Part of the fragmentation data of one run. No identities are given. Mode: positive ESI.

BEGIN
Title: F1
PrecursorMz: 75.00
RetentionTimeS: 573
Mass Relative
59.051 10000
61.037 1525
69.044 1411
60.043 939
53.002 872
65.039 564
72.078 424
70.064 419
68.049 410
60.081 387
57.034 374
57.066 374
53.040 327
END

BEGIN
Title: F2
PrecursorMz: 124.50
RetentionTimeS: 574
Mass Relative
118.086 10000
58.065 9556
59.049 2357
59.072 2246
70.065 1782
65.038 1765
73.064 1636
121.032 1575
93.059 1240
84.079 1209
91.052 776
122.098 742
119.091 713
72.080 667
109.013 618
114.092 568
77.037 566
89.058 556
END

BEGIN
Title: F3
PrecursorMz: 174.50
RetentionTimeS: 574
Mass Relative
135.045 10000
162.114 8911
149.024 7461
70.065 7065
84.081 5942
73.066 5620
84.960 5576
120.078 5498
163.042 5498
158.096 5410
103.048 5273
107.048 5205
77.038 4934
170.099 4805
156.083 4702
93.062 4480
65.039 3970
136.079 3958
END

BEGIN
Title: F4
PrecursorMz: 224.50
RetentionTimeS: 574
Mass Relative
149.024 10000
73.064 6798
205.158 4378
159.062 3715
207.159 3710
165.056 3310
131.106 3233
177.054 2876
217.106 2654
155.070 2036
91.053 2019
203.060 1976
219.060 1928
188.073 1905
93.069 1894
211.069 1841
215.133 1798
145.099 1773
END

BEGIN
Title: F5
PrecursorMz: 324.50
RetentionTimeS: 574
Mass Relative
315.133 10000
273.125 7744
301.144 6748
133.090 4001
255.112 3958
274.122 3743
227.119 3413
201.112 3127
112.896 2522
228.099 2217
317.120 2151
307.108 2117
316.141 2053
59.059 2041
261.151 2021
197.928 1997
89.061 1888
271.207 1888
END

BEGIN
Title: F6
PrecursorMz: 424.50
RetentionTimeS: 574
Mass Relative
260.163 10000
261.168 2522
133.086 2512
415.251 2075
89.059 2017
177.111 1566
221.084 1475
183.079 1465
421.230 1206
207.034 1164
155.076 1073
406.254 1050
281.048 1048
295.102 1006
405.193 890
185.115 848
112.896 804
409.182 789
END

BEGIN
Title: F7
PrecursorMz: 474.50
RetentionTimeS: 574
Mass Relative
133.086 10000
89.059 7212
177.113 5400
445.125 4270
459.282 3657
341.020 3137
453.220 3032
459.204 2959
458.188 2607
429.094 2252
451.938 2129
454.264 2087
467.301 1978
327.208 1927
221.084 1907
458.790 1823
437.250 1821
283.176 1812
END

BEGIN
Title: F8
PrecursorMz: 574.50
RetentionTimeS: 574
Mass Relative
569.297 10000
553.314 6304
567.286 5220
564.364 3984
133.088 3821
570.293 2932
563.253 2795
545.320 2051
177.112 1978
89.059 1799
571.291 1742
565.245 1735
553.245 1719
301.122 1586
563.417 1575
557.461 1521
561.391 1453
562.342 1259
END

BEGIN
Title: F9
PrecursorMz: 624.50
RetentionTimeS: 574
Mass Relative
166.087 10000
619.755 7495
620.251 6567
120.082 5903
613.318 4885
601.262 2964
610.177 2913
611.235 2913
620.755 2766
619.495 2448
497.198 2206
614.320 1985
611.341 1965
612.197 1925
617.467 1799
355.072 1738
620.499 1727
133.087 1665
END

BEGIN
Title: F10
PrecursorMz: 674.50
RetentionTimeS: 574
Mass Relative
672.410 10000
672.908 6479
663.902 6333
133.087 5576
177.112 4724
664.397 4700
650.392 3911
650.899 3542
642.392 3538
655.385 3535
641.886 3027
671.325 2935
653.356 2561
657.353 2482
664.904 2388
652.408 2172
89.059 2159
655.886 2153
END

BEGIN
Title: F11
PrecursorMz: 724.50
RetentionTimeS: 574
Mass Relative
699.280 10000
699.781 9971
177.088 6460
715.351 5771
700.281 4692
718.258 4692
710.265 4387
704.885 3586
718.757 3357
717.368 3323
710.775 3120
324.155 3081
705.385 2795
698.781 2566
721.261 2477
700.782 2474
120.082 2455
715.849 2113
END

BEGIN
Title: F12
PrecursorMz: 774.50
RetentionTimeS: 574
Mass Relative
757.351 10000
761.390 8613
767.211 4907
759.370 4827
759.229 4541
760.216 3909
762.392 3618
760.375 3333
767.469 3291
763.441 3213
770.714 3179
758.221 2866
768.876 2651
770.215 2605
765.471 2593
771.689 2544
760.452 2415
769.969 2310
END

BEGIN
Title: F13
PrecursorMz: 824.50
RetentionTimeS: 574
Mass Relative
824.490 10000
801.388 9946
814.511 3667
797.729 3477
802.398 3423
806.426 3357
805.429 3293
794.498 3052
816.094 3025
811.493 3013
821.511 2957
821.752 2888
819.387 2876
803.397 2854
812.248 2788
816.295 2734
816.512 2666
813.496 2588
END

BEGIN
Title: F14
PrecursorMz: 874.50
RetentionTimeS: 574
Mass Relative
868.514 10000
872.534 8125
869.521 4465
870.314 3682
851.460 3474
856.257 2866
856.524 2788
859.758 2710
855.522 2500
862.284 2347
860.531 2177
857.333 2175
853.297 2085
870.531 1982
852.535 1925
853.027 1923
846.281 1580
869.304 1569
END

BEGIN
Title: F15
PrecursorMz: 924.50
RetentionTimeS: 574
Mass Relative
916.565 10000
917.543 9355
912.538 8003
921.526 5439
913.538 3916
918.552 3716
905.061 2952
910.550 2218
922.543 2091
919.794 1945
909.544 1935
902.536 1891
909.309 1792
908.808 1790
914.557 1726
908.549 1687
909.068 1686
903.565 1653
END

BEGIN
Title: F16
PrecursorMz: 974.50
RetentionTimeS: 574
Mass Relative
960.602 10000
956.557 6499
961.553 6479
965.560 3916
957.571 3157
964.344 2549
966.549 2522
958.579 2351
962.577 1998
964.581 1672
964.847 1670
963.825 1532
971.345 1451
952.530 1381
963.604 1340
964.100 1288
965.098 1152
970.339 1124
END

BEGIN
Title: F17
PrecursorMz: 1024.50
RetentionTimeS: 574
Mass Relative
1006.493 10000
1005.991 9468
1006.995 7876
1021.528 4487
1007.500 2981
1022.525 2676
1001.596 1819
1017.484 1776
1005.548 1567
1016.992 1177
1018.000 970
1000.596 927
1007.991 849
1015.613 712
1002.601 626
1018.488 595
1008.133 523
1022.119 515
END

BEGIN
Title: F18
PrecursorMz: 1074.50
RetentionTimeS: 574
Mass Relative
1065.546 10000
1066.546 4353
1067.540 3218
926.352 1619
1056.395 1451
1059.258 1328
927.346 1290
1056.831 1171
1045.421 1170
1058.389 1127
1061.518 1127
1057.404 1127
909.319 1070
1058.632 1048
1068.578 1032
1052.595 920
1059.021 876
1055.489 875
END

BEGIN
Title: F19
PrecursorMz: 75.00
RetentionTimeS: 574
Mass Relative
59.051 10000
61.036 1987
69.044 1805
53.001 747
60.079 509
70.062 446
58.064 419
73.064 351
72.080 347
END

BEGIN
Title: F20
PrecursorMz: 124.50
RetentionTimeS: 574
Mass Relative
118.085 10000
58.065 7593
59.049 3354
73.064 2361
59.072 1794
65.038 1711
72.081 1427
84.079 1409
91.054 1194
70.064 1138
121.027 1061
84.044 1013
67.053 1006
114.065 894
122.095 865
93.057 731
119.091 703
55.054 640
END

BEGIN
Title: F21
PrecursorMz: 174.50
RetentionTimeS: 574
Mass Relative
162.110 10000
149.022 4648
163.041 3530
135.044 2966
157.090 2561
130.085 2377
143.115 2358
171.097 2109
93.068 2045
84.081 1913
107.044 1897
103.038 1880
145.055 1715
170.094 1714
105.068 1703
133.068 1691
73.064 1652
158.094 1650
END

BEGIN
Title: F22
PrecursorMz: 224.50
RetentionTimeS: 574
Mass Relative
149.025 10000
73.065 9561
205.159 6839
165.056 4126
131.108 3769
159.068 3492
207.164 3141
219.173 2274
220.181 2235
203.055 2147
217.107 2131
93.068 2041
206.163 1937
219.058 1908
148.077 1810
111.116 1780
208.165 1775
177.057 1678
END

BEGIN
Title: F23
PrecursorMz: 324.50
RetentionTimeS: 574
Mass Relative
315.136 10000
273.125 7505
301.144 4661
133.084 4492
274.114 3591
227.119 3525
197.925 3052
255.114 3008
305.138 2783
199.171 2732
321.137 2561
256.116 2549
309.126 2500
131.081 2482
316.129 2234
112.895 2183
175.111 2104
229.100 2057
END

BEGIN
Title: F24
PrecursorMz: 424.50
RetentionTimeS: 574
Mass Relative
260.164 10000
133.084 2820
183.080 1719
261.169 1691
89.058 1573
409.189 1242
412.195 1110
155.079 1063
177.111 1031
415.252 998
207.030 983
413.264 927
221.081 915
406.244 779
327.201 717
402.202 705
385.151 692
421.222 676
END

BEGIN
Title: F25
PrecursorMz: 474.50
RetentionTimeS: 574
Mass Relative
133.085 10000
89.059 7827
454.262 4832
177.112 4729
445.119 4622
459.216 4404
467.301 3628
453.211 3347
459.281 3347
458.189 3015
341.017 2957
429.087 2659
472.282 2659
458.283 2656
451.932 2527
463.270 2383
470.266 2273
437.247 2134
END

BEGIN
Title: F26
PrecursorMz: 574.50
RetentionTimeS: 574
Mass Relative
569.295 10000
567.288 5361
553.311 4749
133.086 4636
561.388 3694
564.357 3599
570.304 3315
565.269 3049
562.364 2979
89.059 2954
563.251 2788
553.253 2769
563.429 2649
545.314 2357
571.298 2310
177.113 2017
560.319 1984
301.119 1968
END

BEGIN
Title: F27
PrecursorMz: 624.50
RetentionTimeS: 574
Mass Relative
166.085 10000
619.751 6572
613.319 5981
120.080 5811
620.251 5713
611.211 4463
610.179 2900
601.259 2715
620.748 2494
133.085 2351
619.484 2340
355.069 2257
612.200 2137
602.261 1992
313.152 1919
497.197 1915
614.320 1912
611.331 1815
END

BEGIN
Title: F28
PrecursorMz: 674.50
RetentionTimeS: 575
Mass Relative
672.407 10000
177.092 9634
672.906 8257
657.340 7261
133.084 7227
664.393 6729
663.894 6255
651.297 5894
671.320 5718
652.380 4714
655.376 4602
650.387 4565
120.079 3948
650.898 3833
653.340 3604
642.379 3333
89.059 3303
654.756 3044
END

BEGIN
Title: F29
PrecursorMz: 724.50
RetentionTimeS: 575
Mass Relative
699.279 10000
699.778 7261
177.086 6113
717.370 4202
710.269 4050
700.278 3623
715.351 3472
718.755 3333
718.256 3293
324.156 3101
715.845 2917
710.768 2563
704.889 2378
120.079 2343
698.783 2280
705.887 2084
705.386 1997
713.322 1954
END

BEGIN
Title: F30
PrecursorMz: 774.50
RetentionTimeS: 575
Mass Relative
757.363 10000
761.394 7617
759.371 5493
759.225 5220
761.233 5156
762.402 4370
771.465 4116
755.286 3787
752.306 3511
768.479 3469
760.227 3457
759.887 3381
766.483 3328
758.221 3306
771.676 3271
758.355 3245
761.474 3235
762.202 2886
END

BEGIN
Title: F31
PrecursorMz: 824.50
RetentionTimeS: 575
Mass Relative
801.387 10000
805.410 6812
807.434 3962
802.376 3342
814.505 2798
816.697 2715
813.502 2576
821.506 2196
808.474 2181
820.291 2095
816.510 2014
808.826 2004
810.495 2003
822.484 1844
807.236 1830
802.269 1820
819.465 1788
812.493 1747
END

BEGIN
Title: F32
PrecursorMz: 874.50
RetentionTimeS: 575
Mass Relative
872.543 10000
868.507 9194
857.329 3730
869.529 3000
865.031 2976
870.313 2815
864.525 2683
856.518 2681
863.303 2573
870.542 2476
859.298 2457
860.303 2444
872.313 2372
865.749 2335
840.296 2308
866.299 2281
860.734 2280
851.462 2152
END

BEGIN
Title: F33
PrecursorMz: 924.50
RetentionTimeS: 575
Mass Relative
916.560 10000
912.536 9902
917.540 9736
921.523 5757
913.540 4995
918.548 4319
901.795 3193
914.538 2937
909.061 2930
908.314 2646
922.543 2448
909.560 2430
909.317 2429
906.295 2377
908.547 2338
905.556 2242
905.065 2234
916.324 2144
END

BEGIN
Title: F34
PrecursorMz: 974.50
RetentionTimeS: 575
Mass Relative
960.593 10000
956.561 6685
957.568 4954
965.549 4617
961.590 4395
964.594 2356
961.517 2301
966.565 2041
971.376 1759
962.526 1688
964.356 1688
960.092 1588
952.586 1581
960.344 1338
967.581 1310
967.092 1306
971.584 1281
964.087 1243
END

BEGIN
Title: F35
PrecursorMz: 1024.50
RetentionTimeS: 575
Mass Relative
1006.494 10000
1005.992 8008
1006.998 6504
1021.519 4285
1007.494 2866
1022.522 2390
1017.476 1689
1008.001 1147
1000.616 937
1001.578 860
1016.990 804
1019.609 803
1017.987 673
1005.550 656
1008.492 632
1004.604 603
1020.126 596
1020.384 583
END

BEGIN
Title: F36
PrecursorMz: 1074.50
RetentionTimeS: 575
Mass Relative
1065.544 10000
1066.547 7525
1067.539 2602
1056.400 2100
1045.405 1923
926.362 1746
1046.414 1463
1057.412 1311
1059.028 1311
1061.499 1215
1050.599 1178
1068.440 1052
1055.456 1047
1069.505 1017
1051.621 1010
1059.259 950
1063.630 949
1050.525 945
END

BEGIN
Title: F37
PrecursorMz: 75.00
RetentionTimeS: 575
Mass Relative
59.050 10000
69.044 1965
61.038 1392
58.066 900
53.001 842
53.036 526
51.023 480
60.078 470
END

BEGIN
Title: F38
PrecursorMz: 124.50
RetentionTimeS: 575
Mass Relative
118.085 10000
58.066 5220
73.065 2457
59.049 2330
59.072 1425
119.088 1252
65.039 1201
72.081 1104
121.029 1072
70.065 1016
114.068 917
84.079 828
55.055 778
79.056 740
61.032 707
71.054 681
122.096 578
69.069 573
END

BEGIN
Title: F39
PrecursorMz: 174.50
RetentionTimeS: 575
Mass Relative
162.112 10000
149.023 6304
163.117 3965
135.045 3137
163.038 2920
170.095 2861
70.065 2759
157.093 2520
135.103 2415
130.087 2206
160.098 1979
117.065 1929
158.098 1747
118.087 1708
133.064 1682
151.109 1661
84.080 1641
159.071 1472
END

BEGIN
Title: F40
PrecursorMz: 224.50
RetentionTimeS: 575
Mass Relative
73.066 10000
149.024 8768
205.159 6599
207.162 3837
93.070 3464
165.057 3340
131.108 2869
111.117 2285
159.067 2199
203.140 2167
217.109 2150
133.102 2085
219.175 2062
141.006 2037
129.072 1943
59.049 1825
177.055 1815
213.143 1751
END

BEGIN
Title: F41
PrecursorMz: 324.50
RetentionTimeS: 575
Mass Relative
315.131 10000
301.133 8140
273.120 5396
305.155 4885
133.083 4858
317.116 4680
274.108 3840
321.123 3674
197.927 3633
303.130 3022
255.117 2520
111.114 2440
309.118 2405
318.241 2239
307.104 2218
302.210 2191
227.116 2147
287.116 2140
END

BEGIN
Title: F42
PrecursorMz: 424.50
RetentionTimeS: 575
Mass Relative
260.164 10000
185.116 3792
133.086 2180
415.253 1953
409.189 1840
183.079 1674
261.165 1588
89.059 1328
177.110 921
295.101 911
221.083 874
155.084 814
416.260 772
353.224 605
139.111 603
401.188 588
116.105 572
405.223 553
END

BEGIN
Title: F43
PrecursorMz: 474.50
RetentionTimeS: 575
Mass Relative
133.087 10000
89.061 7407
445.122 3940
459.224 3823
177.113 3569
341.020 3503
429.088 3262
454.268 2800
453.211 2725
459.287 2566
463.283 2330
437.250 2289
371.226 2263
221.086 2157
472.283 2003
283.180 1946
458.185 1945
451.934 1907
END

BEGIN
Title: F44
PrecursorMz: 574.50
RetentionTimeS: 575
Mass Relative
569.292 10000
553.297 6323
133.085 5156
567.287 5044
564.358 3530
563.248 3381
177.112 2739
554.293 2386
570.287 2380
89.058 2192
565.350 2074
545.322 2039
559.467 1871
557.452 1868
547.328 1810
283.172 1777
565.265 1746
560.314 1725
END

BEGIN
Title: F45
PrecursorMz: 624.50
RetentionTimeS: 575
Mass Relative
166.085 10000
613.316 7021
619.751 6533
120.079 6406
620.249 5918
601.261 3567
619.485 3491
610.177 2942
611.335 2651
612.182 2532
614.322 2524
620.751 2487
355.068 2264
133.084 2255
611.182 2252
611.243 2196
497.195 2048
620.496 1946
END

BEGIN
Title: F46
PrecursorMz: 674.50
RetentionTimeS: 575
Mass Relative
672.405 10000
177.091 8394
672.904 8115
663.892 6812
651.297 6030
133.086 5874
664.395 5537
652.401 5361
657.338 4709
671.315 4565
655.376 4382
650.387 4216
650.892 4065
655.267 3940
654.755 3308
89.060 2898
653.332 2695
641.881 2671
END

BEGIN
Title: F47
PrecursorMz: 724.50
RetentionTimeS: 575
Mass Relative
699.283 10000
699.784 7676
177.088 6265
716.435 4934
700.284 4563
715.352 4248
704.884 4016
716.940 3652
710.270 3511
718.258 3413
698.788 3252
717.365 2942
707.913 2888
721.273 2776
324.156 2654
705.388 2408
710.773 2296
718.757 2177
END

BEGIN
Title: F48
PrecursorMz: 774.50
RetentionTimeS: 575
Mass Relative
761.382 10000
757.357 7832
759.225 4016
771.456 3015
759.379 2874
758.356 2710
758.229 2573
770.214 2491
766.480 2445
752.460 2372
760.370 2246
761.246 2222
755.444 2006
763.466 1968
751.419 1903
759.716 1876
756.726 1816
752.818 1815
END

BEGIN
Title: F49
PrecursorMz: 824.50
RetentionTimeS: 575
Mass Relative
801.381 10000
805.417 7363
824.490 6460
806.428 5381
802.384 4404
816.701 4036
814.755 3618
816.111 3506
816.312 3440
803.396 3281
822.494 3245
808.826 3093
812.470 2966
820.502 2917
815.498 2771
807.821 2766
807.092 2754
821.501 2651
END

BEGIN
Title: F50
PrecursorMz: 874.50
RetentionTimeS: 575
Mass Relative
872.530 10000
868.510 9658
869.517 5317
853.524 3425
870.296 2976
861.128 2800
856.526 2629
866.803 2598
870.549 2384
862.529 2383
864.497 2225
860.339 2219
868.739 2177
862.284 2166
852.477 2152
857.737 2152
871.753 2123
867.296 2120
END

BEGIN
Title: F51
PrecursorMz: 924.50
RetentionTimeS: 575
Mass Relative
916.573 10000
912.542 5674
921.525 5049
917.571 4829
913.529 4087
914.553 2240
917.487 2190
909.319 2177
922.516 1858
909.557 1714
902.807 1606
912.484 1537
908.818 1487
903.545 1479
918.554 1467
910.036 1456
916.299 1376
904.300 1323
END

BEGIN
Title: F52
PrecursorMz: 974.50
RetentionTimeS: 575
Mass Relative
960.595 10000
956.562 7310
961.559 6411
965.554 3872
957.571 2581
962.553 2366
966.563 2341
964.340 2144
958.583 1698
964.598 1598
967.577 1490
955.568 1342
972.335 1299
970.593 1295
953.582 1284
960.841 1230
952.571 1201
964.099 1182
END

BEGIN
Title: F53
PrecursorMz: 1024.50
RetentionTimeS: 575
Mass Relative
1006.492 10000
1005.987 9492
1006.990 7554
1021.517 6714
1007.488 3799
1022.505 3359
1005.587 2291
1001.588 2134
1017.486 2094
1004.605 1853
1009.578 1708
1000.585 1392
1017.973 1142
1007.995 1035
1008.492 897
1020.376 848
1020.880 712
809.379 710
END

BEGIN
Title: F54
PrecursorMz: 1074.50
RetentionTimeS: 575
Mass Relative
1065.540 10000
1066.543 6022
1067.544 3588
1057.394 1504
1063.402 1348
1062.576 1301
926.335 1289
1068.551 1253
1053.934 1243
927.346 1241
1046.451 1239
1056.388 1221
740.288 1218
1059.523 1090
1059.254 1041
1054.286 1010
1051.601 931
1055.413 856
END

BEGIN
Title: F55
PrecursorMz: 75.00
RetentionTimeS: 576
Mass Relative
59.049 10000
69.043 2096
61.034 1301
60.050 1027
53.000 820
70.067 737
58.027 454
51.023 418
65.033 358
END

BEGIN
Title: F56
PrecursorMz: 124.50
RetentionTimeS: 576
Mass Relative
118.086 10000
58.065 7793
59.048 3013
59.072 2183
65.037 1527
73.063 1360
77.039 1235
84.080 1071
121.029 995
119.092 948
72.080 931
70.063 917
91.053 836
93.051 714
122.094 696
109.010 686
115.054 645
116.065 619
END

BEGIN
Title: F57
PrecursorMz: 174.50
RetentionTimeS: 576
Mass Relative
162.114 10000
149.025 7476
163.043 4966
135.046 4561
170.098 3779
157.089 3562
152.070 3311
84.080 3230
118.087 2803
158.100 2769
120.083 2761
133.065 2664
135.107 2561
70.065 2463
73.066 2294
130.091 2208
161.103 2198
103.039 2130
END

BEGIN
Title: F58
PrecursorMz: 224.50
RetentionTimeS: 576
Mass Relative
149.024 10000
73.066 8678
205.160 5147
207.162 4448
165.059 3919
217.111 3807
131.107 3643
159.067 3381
219.176 2875
220.184 2538
91.055 2293
173.087 2090
177.057 2077
93.070 1949
215.131 1858
77.039 1807
222.118 1755
219.056 1652
END

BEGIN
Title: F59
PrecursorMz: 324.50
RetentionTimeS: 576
Mass Relative
315.131 10000
273.122 7148
301.143 6514
317.115 5127
316.161 4192
321.137 4146
187.112 3423
309.125 2964
112.894 2930
133.087 2817
239.151 2800
307.092 2627
313.130 2549
89.058 2537
59.059 2500
303.131 2386
197.925 2278
227.118 2262
END

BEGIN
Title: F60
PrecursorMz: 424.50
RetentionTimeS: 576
Mass Relative
260.167 10000
133.089 2318
261.167 2095
89.060 1880
183.081 1362
207.034 1245
415.257 1168
409.188 995
421.226 945
295.107 828
208.036 799
155.080 789
414.254 770
221.086 764
418.189 737
302.178 645
177.117 642
402.218 582
END

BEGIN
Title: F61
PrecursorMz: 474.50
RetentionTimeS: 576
Mass Relative
133.086 10000
89.059 7749
177.112 4988
341.017 4185
445.116 3599
459.212 3147
454.266 2566
415.254 2559
472.284 2469
453.211 2397
429.089 2317
459.287 2202
446.119 2075
342.020 2015
369.124 1866
371.227 1746
430.089 1719
221.081 1694
END

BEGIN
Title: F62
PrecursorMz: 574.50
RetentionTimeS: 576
Mass Relative
569.291 10000
553.308 5015
133.086 4812
567.289 4722
564.353 4104
562.355 4031
89.059 3037
563.252 3018
177.112 3010
570.311 2969
301.126 2646
565.253 2600
559.478 2400
545.308 2369
568.262 2355
563.421 2354
551.223 2212
552.265 2145
END

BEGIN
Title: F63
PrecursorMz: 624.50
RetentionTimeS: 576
Mass Relative
166.087 10000
613.323 9365
619.753 8662
620.253 7378
120.081 6357
611.207 6045
610.182 5850
601.267 5068
614.313 4900
611.334 3438
619.494 3369
355.070 3347
612.186 3088
608.388 2952
133.086 2883
602.265 2793
177.109 2527
606.368 2512
END

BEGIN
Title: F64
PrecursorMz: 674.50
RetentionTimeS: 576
Mass Relative
672.412 10000
664.401 7515
651.304 7427
177.098 6260
672.914 5308
133.087 5229
671.325 4492
663.893 4373
653.319 4214
650.399 3882
650.899 3359
652.329 3284
657.356 3235
642.388 2986
89.060 2852
120.081 2810
651.390 2542
655.382 2529
END

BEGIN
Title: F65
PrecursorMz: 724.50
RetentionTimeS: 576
Mass Relative
699.281 10000
699.781 8750
177.088 5503
700.284 3838
716.436 3804
716.935 3203
707.915 3027
704.886 2839
718.262 2795
715.354 2742
710.271 2544
717.377 2294
718.760 2292
700.784 2159
721.261 2050
710.770 2036
705.391 2034
120.081 2009
END

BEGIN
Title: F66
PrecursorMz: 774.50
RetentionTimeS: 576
Mass Relative
757.362 10000
761.394 7900
758.228 6504
759.214 6143
759.380 5039
762.398 3875
768.481 3735
760.458 3730
763.426 3516
758.356 3284
759.887 3215
751.901 3113
762.228 2839
765.452 2839
768.682 2786
769.260 2786
770.206 2712
761.216 2559
END

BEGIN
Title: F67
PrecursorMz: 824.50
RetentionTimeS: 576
Mass Relative
801.387 10000
807.467 4126
805.422 4121
824.493 3975
821.517 2983
802.402 2808
811.494 2327
814.778 2241
816.710 2240
808.845 2185
809.318 2183
820.328 1945
813.475 1941
816.100 1855
808.469 1841
803.397 1835
806.432 1553
807.757 1549
END

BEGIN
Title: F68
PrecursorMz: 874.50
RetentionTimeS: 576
Mass Relative
872.537 10000
868.504 9150
869.516 5283
870.291 4717
860.306 4546
855.514 4136
851.501 3711
857.321 3442
849.023 3423
866.526 3193
860.733 2971
850.515 2959
853.276 2756
867.313 2695
874.510 2651
865.513 2556
870.537 2500
865.335 2479
END

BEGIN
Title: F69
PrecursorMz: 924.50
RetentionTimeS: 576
Mass Relative
912.539 10000
916.571 7729
913.539 4998
917.556 4741
918.556 4470
921.531 3860
908.811 2771
908.298 2323
908.550 2300
904.551 2294
922.554 2240
905.339 2184
899.540 2103
901.552 1959
904.320 1956
915.568 1945
900.547 1926
914.530 1824
END

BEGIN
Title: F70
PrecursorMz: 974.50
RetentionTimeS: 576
Mass Relative
960.586 10000
961.573 5581
956.572 5503
957.566 4724
966.544 2524
960.098 2483
965.575 2417
961.345 2054
964.351 1945
961.103 1786
947.334 1765
964.596 1750
960.856 1707
949.828 1688
953.593 1658
960.340 1636
965.327 1630
967.573 1595
END

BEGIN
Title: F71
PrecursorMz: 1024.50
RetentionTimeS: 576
Mass Relative
1006.494 10000
1005.989 8345
1021.521 6528
1006.994 6250
1004.616 3740
1022.523 3013
1007.495 2241
1017.481 1796
1009.573 1520
1005.636 1447
1000.587 1370
1001.592 1174
1016.984 1079
1007.989 1036
1019.880 933
1005.544 927
1002.597 909
1014.112 894
END

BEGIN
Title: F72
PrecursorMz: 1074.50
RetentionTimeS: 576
Mass Relative
1065.539 10000
1066.543 6510
1067.547 3265
926.354 2431
1069.780 2225
1057.375 1715
1056.410 1560
1058.395 1488
927.359 1463
1070.025 1456
1056.902 1373
1055.950 1365
1068.521 1346
1045.446 1334
1061.874 1298
1055.449 1292
1060.556 1263
1051.528 1261
END

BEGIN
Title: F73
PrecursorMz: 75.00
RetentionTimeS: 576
Mass Relative
59.050 10000
69.043 2271
60.045 1418
61.037 1170
53.002 1163
53.038 488
58.065 437
END

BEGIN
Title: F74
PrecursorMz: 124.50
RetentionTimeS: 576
Mass Relative
118.087 10000
58.065 7349
59.073 2385
59.049 2195
65.040 1581
121.029 1337
84.082 1089
70.064 1085
73.063 969
91.055 851
114.066 782
72.081 780
122.098 744
93.063 678
119.092 661
77.039 592
56.049 566
94.063 549
END

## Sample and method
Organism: Homo sapiens
MS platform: TripleTOF 5600+
Method: SWATH positive mode
Material: serum
Clinical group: NASH without carcinoma
Study: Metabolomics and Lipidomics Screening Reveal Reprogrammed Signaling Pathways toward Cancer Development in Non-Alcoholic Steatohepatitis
